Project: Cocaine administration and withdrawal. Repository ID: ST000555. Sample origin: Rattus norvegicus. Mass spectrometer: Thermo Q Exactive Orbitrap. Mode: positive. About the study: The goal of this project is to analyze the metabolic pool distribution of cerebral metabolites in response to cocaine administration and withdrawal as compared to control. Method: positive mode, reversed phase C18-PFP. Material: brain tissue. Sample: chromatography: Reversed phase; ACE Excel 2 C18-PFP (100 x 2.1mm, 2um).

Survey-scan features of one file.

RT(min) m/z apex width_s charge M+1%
4.61 839.7 3.1e4 2 - -
4.61 808.4 2.8e4 4 - -
4.61 206.4 2.6e4 8 - -
4.61 268.7 2.4e4 3 - -
4.62 497.7 4.1e4 3 - -
4.63 317.3 3.8e4 1 - -
4.63 986.5 2.7e4 5 - -
4.64 223.1 8.9e4 2 - -
4.64 650.1 4.0e4 3 - -
4.64 513.5 2.8e4 5 - -
4.64 888.8 6.2e4 3 - -
4.64 522.3 3.7e4 2 - -
4.64 94.4 3.4e4 6 - -
4.64 525.2 3.4e4 3 - -
4.65 203.3 2.8e4 3 - -
4.66 194.8 4.8e4 15 - -
4.67 541.8 5.4e4 2 - -
4.67 558.9 2.6e4 2 - -
4.68 541.3 2.9e4 5 - -
4.68 577.5 3.2e4 5 - -
4.69 568.2 5.0e4 2 - -
4.69 916.1 3.0e4 4 - -
4.69 251.3 2.5e4 4 - -
4.70 94.9 6.6e4 8 - -
4.70 583.9 2.9e4 1 - -
4.70 175.1 2.4e4 4 - -
4.70 578.3 2.4e4 3 - -
4.71 200.8 3.8e4 4 - -
4.71 586.1 3.3e4 2 - -
4.71 194.4 2.7e4 3 - -
4.71 608.1 2.4e4 2 - -
4.71 594.5 5.2e4 2 - -
4.71 242.2 4.2e4 5 - -
4.71 604.9 2.5e4 4 - -
4.72 603.6 6.7e4 3 - -
4.72 612.7 4.0e4 3 - -
4.72 613.8 3.9e4 2 - -
4.72 270.6 2.9e4 1 - -
4.72 611.9 2.9e4 4 - -
4.72 147.1 2.9e4 3 - -
4.72 980.8 2.5e4 5 - -
4.73 620.7 6.1e4 1 - -
4.73 503.1 5.0e4 1 - -
4.73 622.6 4.6e4 3 - -
4.73 261.2 4.0e4 2 1 25
4.73 316.2 3.6e4 2 - -
4.73 204.2 3.6e4 2 - -
4.73 629.5 3.2e4 3 - -
4.73 258.0 3.2e4 1 - -
4.73 612.3 3.1e4 3 - -
4.73 607.1 2.7e4 2 - -
4.73 978.2 2.6e4 3 - -
4.73 546.0 2.4e4 3 - -
4.74 624.7 4.9e4 2 - -
4.74 520.0 3.9e4 2 1 50
4.74 621.1 3.6e4 4 - -
4.74 506.0 3.4e4 1 - -
4.74 526.1 2.5e4 2 - -
4.74 943.9 3.6e4 3 - -
4.74 208.2 3.0e4 3 - -
4.74 103.2 2.6e4 7 - -
4.74 260.3 2.4e4 2 - -
4.75 244.2 3.8e4 2 - -
4.75 525.1 3.3e4 3 - -
4.76 658.0 3.9e4 2 - -
4.76 550.3 3.7e4 2 - -
4.76 379.2 3.5e4 3 - -
4.76 206.1 3.3e4 3 - -
4.76 401.4 4.7e4 3 - -
4.76 668.6 3.4e4 2 - -
4.76 395.2 2.8e4 2 - -
4.76 554.6 2.5e4 2 - -
4.77 971.9 8.1e4 2 - -
4.77 987.4 5.9e4 3 - -
4.77 164.3 3.9e4 6 - -
4.77 257.1 2.5e4 1 - -
4.78 990.7 2.6e4 3 - -
4.79 228.3 3.9e4 2 - -
4.79 929.8 2.7e4 2 - -
4.80 984.2 3.5e4 4 - -
4.80 160.5 3.3e4 8 - -
4.80 244.1 1.1e5 1 1 19
4.82 939.6 4.6e4 2 - -
4.83 920.8 4.6e4 1 - -
4.84 888.0 1.2e5 2 - -
4.84 893.9 1.2e5 2 - -
4.84 828.2 8.2e4 2 - -
4.84 960.2 6.2e4 2 - -
4.84 873.8 5.6e4 2 - -
4.84 817.9 3.1e4 2 - -
4.84 992.5 1.2e5 2 - -
4.84 898.1 1.1e5 3 1 64
4.84 838.7 1.0e5 2 - -
4.84 943.1 9.6e4 2 - -
4.84 921.8 9.1e4 1 - -
4.84 916.4 8.8e4 3 - -
4.84 968.7 5.8e4 4 - -
4.84 336.3 2.5e4 2 - -
4.85 860.6 1.2e5 2 - -
4.85 953.8 1.1e5 1 1 59
4.85 942.0 9.8e4 3 - -
4.85 974.2 8.3e4 6 - -
4.85 880.6 8.2e4 2 - -
4.85 837.8 7.8e4 2 - -
4.85 867.0 7.6e4 5 - -
4.85 940.0 7.4e4 2 - -
4.85 957.7 5.6e4 4 - -
4.85 891.2 4.1e4 2 - -
4.85 868.9 3.4e4 5 - -
4.86 910.7 1.1e5 3 - -
4.86 935.7 1.1e5 2 - -
4.86 968.2 1.0e5 2 - -
4.86 882.8 1.0e5 1 - -
4.86 972.9 7.6e4 4 - -
4.86 932.4 7.1e4 2 - -
4.86 865.0 7.1e4 2 - -
4.86 896.9 6.1e4 4 - -
4.86 912.5 5.9e4 3 - -
4.86 875.5 5.6e4 2 - -
4.86 348.1 3.7e4 2 - -
4.86 772.9 3.7e4 5 - -
4.87 969.4 1.2e5 2 - -
4.87 851.9 1.2e5 5 - -
4.87 946.5 1.1e5 2 - -
4.87 951.1 9.2e4 4 - -
4.87 824.4 8.9e4 1 - -
4.87 919.5 7.2e4 6 - -
4.87 853.6 4.7e4 4 - -
4.87 866.3 4.6e4 4 - -
4.87 219.2 3.3e4 5 - -
4.88 991.8 1.0e5 5 - -
4.88 831.8 7.5e4 2 - -
4.88 890.0 7.4e4 5 - -
4.88 828.8 5.0e4 4 - -
4.88 848.9 4.7e4 5 - -
4.88 823.1 4.7e4 4 - -
4.88 948.2 4.5e4 2 - -
4.88 769.0 4.2e4 2 - -
4.88 975.7 9.5e4 2 - -
4.88 783.7 9.0e4 3 1 20
4.88 880.0 7.0e4 4 - -
4.88 829.8 5.9e4 2 - -
4.88 830.8 5.8e4 2 - -
4.88 996.2 5.8e4 5 - -
4.88 206.2 4.9e4 3 - -
4.88 927.1 4.0e4 3 - -
4.88 840.2 3.9e4 4 - -
4.88 795.8 3.6e4 3 - -
4.88 498.0 3.2e4 2 - -
4.89 766.4 6.5e4 3 1 48
4.89 805.7 5.4e4 2 - -
4.89 804.7 5.1e4 4 - -
4.89 703.1 4.9e4 2 - -
4.89 949.5 4.7e4 3 - -
4.89 895.8 4.0e4 3 - -
4.90 198.9 1.1e5 4 - -
4.90 899.7 7.5e4 5 - -
4.90 777.5 4.2e4 2 - -
4.90 952.2 3.7e4 3 - -
4.90 172.2 3.1e4 3 - -
4.90 745.6 2.7e4 2 - -
4.91 963.0 7.2e4 3 - -
4.91 786.9 3.7e4 5 - -
4.91 858.3 2.6e4 6 - -
4.91 925.9 4.0e4 3 - -
4.91 934.6 3.0e4 3 - -
4.91 909.6 2.8e4 3 - -
4.91 813.8 2.7e4 2 - -
4.91 817.1 2.7e4 8 - -
4.91 94.2 2.6e4 5 - -
4.92 95.3 8.0e4 3 - -
4.92 995.3 6.9e4 2 - -
4.92 829.3 4.1e4 3 - -
4.92 811.3 3.8e4 7 - -
4.92 901.0 3.5e4 5 - -
4.92 183.2 3.2e4 4 - -
4.92 882.6 2.7e4 3 - -
4.92 240.3 2.5e4 2 - -
4.93 405.7 5.8e4 3 - -
4.93 365.0 4.6e4 2 - -
4.93 278.8 4.5e4 3 - -
4.93 390.4 3.8e4 3 1 36
4.93 898.8 3.8e4 4 - -
4.93 288.1 2.6e4 1 - -
4.94 374.8 7.8e4 4 - -
4.94 253.0 7.5e4 3 - -
4.94 263.0 7.2e4 2 - -
4.94 374.2 6.5e4 3 - -
4.94 405.2 6.2e4 2 - -
4.94 265.0 5.9e4 3 - -
4.94 841.6 5.2e4 3 - -
4.94 976.4 4.5e4 2 - -
4.94 404.3 4.3e4 2 - -
4.94 835.9 4.1e4 4 - -
4.94 277.1 3.9e4 4 - -
4.94 964.4 3.9e4 2 - -
4.94 408.5 3.6e4 2 1 43
4.94 296.9 3.3e4 3 - -
4.94 376.4 3.3e4 5 - -
4.94 407.5 3.3e4 3 - -
4.94 406.5 3.1e4 3 - -
4.94 292.9 3.0e4 4 - -
4.94 403.3 2.7e4 4 - -
4.94 683.0 2.7e4 3 - -
4.94 966.5 2.5e4 2 - -
4.94 266.2 2.4e4 3 - -
4.95 830.2 6.3e4 3 - -
4.95 270.1 4.3e4 3 - -
4.95 789.6 2.7e4 2 - -
4.95 511.1 2.6e4 5 - -
4.95 881.6 4.9e4 2 - -
4.95 255.2 2.6e4 3 - -
4.96 475.4 4.0e4 3 1 33
4.96 946.0 3.7e4 4 1 36
4.96 470.2 3.0e4 3 - -
4.97 924.2 5.4e4 2 - -
4.97 177.0 2.6e4 5 - -
4.97 780.0 2.4e4 2 - -
4.97 505.5 5.0e4 3 - -
4.97 172.2 2.6e4 3 - -
4.98 920.1 4.0e4 3 1 41
4.98 299.2 3.9e4 2 - -
4.98 294.0 3.9e4 6 - -
4.98 885.4 3.8e4 3 - -
4.98 194.7 2.9e4 4 - -
4.99 179.2 1.1e5 2 - -
4.99 783.9 2.5e4 3 - -
5.00 498.2 4.7e4 2 - -
5.00 164.3 4.4e4 25 - -
5.00 343.3 2.9e4 4 - -
5.00 722.9 2.8e4 2 - -
5.01 925.7 5.0e4 3 - -
5.01 202.0 4.0e4 8 - -
5.01 250.1 3.1e4 2 - -
5.01 996.4 3.1e4 5 - -
5.03 326.5 1.2e5 2 - -
5.03 384.1 4.6e4 2 - -
5.03 215.1 3.3e4 3 - -
5.04 269.1 2.8e4 4 - -
5.04 258.0 8.3e4 2 - -
5.04 241.0 5.1e4 2 - -
5.05 300.1 1.1e5 2 - -
5.05 195.1 8.9e4 6 - -
5.05 283.1 4.7e4 2 - -
5.05 484.0 3.6e4 2 - -
5.05 337.2 3.5e4 2 - -
5.05 489.4 2.9e4 4 - -
5.06 446.7 4.3e4 3 - -
5.06 498.2 2.9e4 2 - -
5.06 469.3 2.4e4 2 - -
5.07 598.4 5.9e4 2 - -
5.07 447.1 4.7e4 3 1 39
5.07 248.1 4.6e4 2 - -
5.07 231.0 3.8e4 2 - -
5.07 558.2 3.2e4 4 - -
5.07 194.2 2.7e4 17 - -
5.07 503.3 2.6e4 4 - -
5.07 526.2 2.5e4 5 - -
5.07 972.1 2.4e4 3 - -
5.07 234.0 1.2e5 2 - -
5.07 239.2 7.1e4 3 - -
5.07 295.3 5.4e4 3 - -
5.07 563.5 5.1e4 2 - -
5.07 233.2 4.4e4 6 - -
5.07 533.4 3.0e4 3 1 56
5.08 389.2 9.0e4 3 1 36
5.08 299.2 6.1e4 2 - -
5.08 357.2 4.7e4 2 1 36
5.08 393.2 3.9e4 2 - -
5.08 373.2 3.7e4 3 - -
5.08 325.3 3.3e4 3 - -
5.08 388.2 2.7e4 3 - -
5.08 282.3 2.6e4 8 - -
5.09 391.3 7.1e4 3 - -
5.09 339.3 5.4e4 2 - -
5.09 251.2 5.1e4 6 - -
5.09 287.5 4.0e4 3 - -
5.09 353.4 2.9e4 2 - -
5.09 284.1 1.1e5 2 - -
5.09 520.1 5.0e4 4 - -
5.09 310.5 4.2e4 1 - -
5.10 195.9 9.4e4 18 - -
5.10 267.2 4.8e4 3 - -
5.10 454.1 4.7e4 2 - -
5.10 329.3 4.7e4 7 - -
5.10 519.2 4.1e4 2 - -
5.10 459.3 3.0e4 4 - -
5.10 400.3 3.0e4 4 - -
5.11 341.2 1.1e5 3 - -
5.11 545.5 9.9e4 2 - -
5.11 519.7 8.1e4 2 1 35
5.11 245.1 5.9e4 4 - -
5.11 525.4 5.3e4 4 - -
5.11 262.1 5.3e4 2 - -
5.11 523.3 4.7e4 3 1 52
5.11 302.1 3.9e4 4 - -
5.11 426.4 3.3e4 2 - -
5.11 254.1 2.4e4 3 - -
5.12 570.2 1.1e5 2 1 37
5.12 347.2 8.7e4 2 - -
5.12 282.7 4.5e4 3 - -
5.12 327.3 3.9e4 2 - -
5.12 383.9 3.9e4 4 - -
5.12 348.2 3.6e4 2 - -
5.12 220.1 3.4e4 11 - -
5.12 340.4 3.1e4 3 - -
5.12 537.9 2.9e4 6 - -
5.12 425.3 2.6e4 4 - -
5.12 576.7 2.5e4 5 - -
5.12 457.3 2.4e4 3 - -
5.13 296.1 5.2e4 2 - -
5.13 279.0 4.5e4 4 - -
5.13 223.2 3.6e4 10 - -
5.13 512.1 3.5e4 2 - -
5.13 412.2 2.6e4 3 - -
5.13 417.4 2.6e4 3 - -
5.13 143.2 2.4e4 4 - -
5.13 283.2 1.1e5 2 - -
5.13 229.2 1.1e5 2 1 26
5.13 232.1 3.7e4 6 - -
5.13 166.1 3.5e4 14 - -
5.13 91.2 3.3e4 28 - -
5.14 244.1 1.0e5 3 - -
5.14 95.4 8.3e4 6 - -
5.14 228.3 5.5e4 3 - -
5.14 104.3 5.3e4 19 - -
5.14 216.2 4.5e4 9 - -
5.14 277.1 4.2e4 8 - -
5.14 616.3 3.6e4 3 1 59
5.14 191.2 3.4e4 10 - -
5.14 556.2 2.5e4 4 - -
5.14 591.6 2.5e4 3 - -
5.14 211.2 2.4e4 19 - -
5.15 621.5 5.6e4 2 1 44
5.15 276.2 3.1e4 6 - -
5.15 591.3 2.9e4 3 1 43
5.15 275.2 2.7e4 7 - -
5.15 192.2 2.6e4 19 - -
5.15 265.2 8.6e4 2 - -
5.15 243.1 7.2e4 2 - -
5.15 259.4 7.1e4 3 - -
5.15 225.1 6.7e4 2 - -
5.15 428.5 4.2e4 2 - -
5.15 163.1 3.3e4 27 - -
5.15 242.2 3.1e4 3 - -
5.15 224.2 2.7e4 4 - -
5.15 353.5 2.6e4 2 - -
5.15 328.4 2.5e4 5 - -
5.16 359.3 1.1e5 3 - -
5.16 236.1 5.8e4 2 - -
5.16 377.5 5.5e4 2 - -
5.16 646.4 5.2e4 3 - -
5.16 575.3 4.8e4 2 1 40
5.16 595.4 4.1e4 2 1 56
5.16 344.1 3.7e4 3 - -
5.16 590.0 3.7e4 2 - -
5.16 322.2 3.0e4 3 - -
5.16 241.2 3.0e4 9 - -
5.16 376.1 2.9e4 8 - -
5.16 382.2 2.7e4 5 - -
5.16 456.2 2.6e4 5 - -
5.17 669.2 5.8e4 3 1 36
5.17 345.2 4.2e4 3 - -
5.17 322.5 3.9e4 3 - -
5.17 237.2 3.1e4 9 - -
5.17 604.5 2.6e4 4 - -
5.17 374.2 2.5e4 10 - -
5.17 331.4 6.4e4 2 - -
5.17 574.1 6.3e4 2 - -
5.17 213.1 3.2e4 11 - -
5.17 233.2 2.5e4 5 - -
5.18 320.1 9.7e4 2 1 36
5.18 297.2 7.7e4 2 - -
5.18 650.7 7.2e4 1 1 52
5.18 200.2 6.1e4 2 - -
5.18 466.2 4.9e4 2 - -
5.18 319.4 3.7e4 2 - -
5.18 650.1 3.1e4 1 - -
5.18 471.4 3.1e4 3 - -
5.18 467.3 2.7e4 4 - -
5.18 638.7 2.6e4 2 - -
5.18 146.2 2.5e4 29 - -
5.19 235.2 1.0e5 2 - -
5.19 294.1 4.1e4 2 - -
5.19 611.3 2.8e4 3 - -
5.19 387.3 2.6e4 6 - -
5.19 642.2 9.8e4 2 1 30
5.19 613.1 7.3e4 3 1 25
5.19 617.5 4.4e4 1 - -
5.19 679.5 3.6e4 3 1 48
5.19 674.3 2.7e4 3 - -
5.19 647.6 2.4e4 2 - -
5.20 185.2 5.7e4 28 - -
5.20 539.4 2.6e4 2 - -
5.21 298.1 5.0e4 4 - -
5.21 282.3 3.7e4 9 - -
5.21 231.2 3.5e4 3 - -
5.21 249.2 3.3e4 5 - -
5.22 281.2 5.3e4 4 - -
5.22 598.3 3.5e4 6 - -
